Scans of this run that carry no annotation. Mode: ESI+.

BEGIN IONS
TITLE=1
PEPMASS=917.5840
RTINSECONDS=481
503.2399 67
504.2379 28
521.2485 69
522.2482 33
531.2352 28
551.2613 426
552.2695 370
553.2761 64
565.2463 101
579.2579 361
580.2621 159
581.2645 28
606.2411 61
607.2573 120
608.2597 104
638.2729 71
639.2819 795
640.2829 371
641.2958 47
799.5483 60
830.5698 67
831.5728 43
858.5624 43
885.5556 289
886.5596 179
887.5619 45
915.5764 26
917.5829 999
END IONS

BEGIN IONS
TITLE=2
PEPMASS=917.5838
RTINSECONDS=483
503.2440 110
521.2485 88
551.2645 558
552.2693 444
553.2791 141
565.2471 103
566.2515 56
579.2625 436
580.2643 140
606.2477 59
607.2579 269
608.2547 133
638.2761 101
639.2822 899
640.2843 539
641.2885 90
685.4419 46
799.5546 100
800.5638 62
830.5834 43
831.5588 45
832.6064 40
844.5515 40
859.5770 47
885.5632 299
886.5609 251
887.5659 61
917.5862 999
END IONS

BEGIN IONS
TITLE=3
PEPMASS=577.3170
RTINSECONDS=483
89.0295 31
137.0323 24
151.0747 31
207.0830 23
237.0912 32
365.1868 27
435.2530 41
507.2769 76
508.2780 55
517.2592 25
533.2524 64
534.2649 40
535.2669 747
536.2729 268
537.2764 64
550.3185 29
574.4684 43
575.3087 54
575.4116 86
577.3139 999
END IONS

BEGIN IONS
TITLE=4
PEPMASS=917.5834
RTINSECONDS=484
503.2458 110
520.2415 53
521.2613 57
522.2574 48
547.2449 58
551.2629 591
552.2686 491
553.2729 181
565.2423 186
579.2570 392
580.2626 203
606.2501 56
607.2554 271
608.2618 83
621.2812 80
638.2728 85
639.2808 879
640.2868 506
641.2851 97
799.5702 95
800.5544 56
830.5761 65
831.5639 47
858.5625 47
885.5555 275
886.5561 209
887.5541 110
917.5831 999
END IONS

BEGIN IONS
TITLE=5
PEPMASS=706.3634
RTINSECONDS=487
105.0426 7
158.0947 8
181.0665 9
329.1571 9
400.1951 9
400.2866 8
431.2384 37
439.1995 8
495.2629 68
496.2664 21
500.2652 9
501.2667 8
551.3297 90
552.3276 32
607.3880 58
608.3905 14
622.3438 131
623.3490 39
624.3431 18
639.4907 8
640.5063 7
663.4552 67
664.4537 9
703.4857 8
703.5530 15
704.5169 9
704.5904 15
706.3620 999
END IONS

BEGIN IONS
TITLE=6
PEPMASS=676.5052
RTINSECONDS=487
226.2003 85
338.2964 44
364.3128 999
365.3174 204
400.2915 413
401.2932 110
402.2900 129
403.2953 36
495.2611 113
551.3281 112
607.3958 72
640.5280 567
641.5314 253
642.5408 47
663.4491 44
674.5494 32
676.5056 169
END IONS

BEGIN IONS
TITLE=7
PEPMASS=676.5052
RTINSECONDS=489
226.1994 36
338.2972 44
364.3129 999
365.3169 222
400.2912 241
401.2943 88
402.2905 114
640.5277 594
641.5309 248
642.5362 71
676.5056 110
END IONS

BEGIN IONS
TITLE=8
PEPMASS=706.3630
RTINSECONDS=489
105.0401 8
137.0348 7
158.0934 7
181.0669 10
255.1138 7
269.2394 8
295.1436 7
307.1443 8
329.1434 12
400.2817 10
410.2065 8
431.2390 19
434.2553 14
435.2620 8
495.2614 19
500.2615 9
542.2380 8
551.3270 9
607.3927 27
622.3395 116
623.3446 43
624.3491 13
663.4588 12
703.3417 9
703.5800 21
704.4988 8
704.5666 25
706.3617 999
END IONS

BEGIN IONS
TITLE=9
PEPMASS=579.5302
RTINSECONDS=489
435.2506 30
507.2715 60
534.2565 20
535.2678 505
536.2752 160
537.2772 41
576.4697 26
577.3181 591
577.4006 21
577.4807 160
579.5295 999
END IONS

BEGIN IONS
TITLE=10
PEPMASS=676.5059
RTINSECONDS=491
338.2964 42
364.3133 999
365.3162 261
400.2914 215
401.2945 43
402.2897 72
640.5277 609
641.5309 261
642.5322 55
676.5095 72
END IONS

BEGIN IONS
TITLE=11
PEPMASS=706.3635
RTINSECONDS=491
158.0974 18
166.0675 12
197.0590 15
209.0622 16
249.1290 12
329.1446 13
431.2365 17
495.2646 13
551.3313 23
553.3351 16
607.3929 13
622.3411 123
623.3372 59
703.4166 14
703.5762 39
703.6825 29
704.4874 30
704.5811 25
704.6950 16
706.3628 999
END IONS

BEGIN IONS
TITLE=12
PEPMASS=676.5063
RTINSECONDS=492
338.2963 31
364.3133 999
365.3164 260
400.2926 116
402.2899 54
640.5273 639
641.5316 260
642.5347 60
676.5025 52
END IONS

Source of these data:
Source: Moorena bouillonii
Acquired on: impact HD
Latitude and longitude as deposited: 15.16 N, 145.76 E
Shrimp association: shrimp
Material: cyanobacterial biomass
Extract: dichloromethane-methanol (2:1)
Setting: Saipan
Project: Moorena bouillonii extracts
Keywords: Cyanobacterium, Moorena bouillonii
